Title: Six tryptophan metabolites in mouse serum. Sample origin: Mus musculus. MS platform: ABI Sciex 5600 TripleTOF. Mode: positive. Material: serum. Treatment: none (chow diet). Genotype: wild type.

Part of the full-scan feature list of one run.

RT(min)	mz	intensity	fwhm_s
17.01	465.376	4.2e2	16
17.05	805.617	1.3e3	60
17.05	676.449	1.3e3	16
17.05	849.567	7.9e2	39
17.05	479.332	6.4e2	21
17.05	433.256	3.5e2	41
17.09	738.502	1.0e3	28
17.09	750.531	9.5e2	26
17.09	798.588	9.3e2	23
17.09	675.671	7.4e2	26
17.09	321.314	6.7e2	23
17.09	717.521	5.9e2	26
17.09	353.156	4.4e2	16
17.14	872.551	1.0e3	36
17.14	746.484	6.8e2	26
17.14	718.571	6.3e2	26
17.14	835.538	6.2e2	31
17.14	783.081	5.9e2	26
17.14	403.314	4.6e2	21
17.14	898.570	4.3e2	13
17.14	756.150	4.2e2	23
17.18	373.210	1.1e3	13
17.18	776.561	1.0e3	62
17.18	228.195	5.3e2	135
17.18	908.577	5.0e2	10
17.18	837.609	4.9e2	23
17.18	250.177	4.2e2	39
17.18	393.606	3.9e2	26
17.22	870.543	8.5e2	52
17.22	858.592	8.3e2	28
17.22	838.622	5.1e2	70
17.27	824.563	1.2e3	28
17.27	906.481	7.1e2	60
17.27	754.535	6.1e2	52
17.27	823.598	6.0e2	44
17.27	930.565	5.6e2	28
17.27	617.514	4.2e2	23
17.31	219.210	1.3e3	8
17.31	724.538	9.8e2	39
17.31	773.543	7.9e2	18
17.31	815.567	7.5e2	28
17.31	812.034	7.5e2	28
17.31	842.567	6.4e2	44
17.31	868.523	6.2e2	28
17.31	904.473	5.9e2	34
17.31	797.530	5.5e2	16
17.31	849.653	5.3e2	36
17.31	857.573	5.3e2	39
17.31	794.058	4.5e2	10
17.31	888.557	4.1e2	18
17.35	823.031	7.2e2	31
17.35	818.050	5.4e2	16
17.40	798.572	9.5e2	23
17.40	379.244	4.9e2	31
17.40	774.634	4.7e2	18
17.40	401.340	4.3e2	16
17.44	788.545	9.8e2	21
17.44	602.413	6.1e2	13
17.44	806.013	5.2e2	31
17.44	799.531	4.7e2	73
17.44	351.281	3.4e2	31
17.44	353.158	2.9e2	28
17.48	504.342	5.7e2	39
17.48	411.263	4.3e2	26
17.48	648.418	4.2e2	23
17.53	553.253	1.2e3	10
17.53	723.538	1.2e3	26
17.53	856.581	9.2e2	23
17.53	795.566	7.7e2	21
17.53	184.072	5.6e2	16
17.53	413.266	4.5e2	23
17.53	755.536	4.2e2	28
17.53	502.327	3.5e2	18
17.53	813.611	3.3e2	16
17.57	874.575	8.8e2	75
17.57	309.278	4.6e2	18
17.57	493.386	3.0e2	23
17.61	844.584	5.3e2	21
17.61	791.683	3.7e2	16
17.61	433.752	2.8e2	28
17.61	427.251	2.6e2	34
17.66	774.592	6.5e2	18
17.66	424.271	2.6e2	31
17.70	282.278	8.0e2	10
17.74	841.570	5.3e2	28
17.74	367.321	4.6e2	23
17.74	754.151	3.9e2	21
17.79	838.151	5.4e2	28
17.79	60.044	4.1e2	163
17.83	385.330	1.3e3	18
17.83	705.477	1.2e3	16
17.83	552.398	1.1e3	18
17.83	397.752	5.7e2	60
17.83	898.561	4.8e2	23
17.83	766.649	4.4e2	34
17.83	293.283	2.1e2	10
17.87	816.688	5.3e2	41
17.87	894.590	5.2e2	23
17.87	406.740	4.9e2	36
17.87	532.351	4.8e2	26
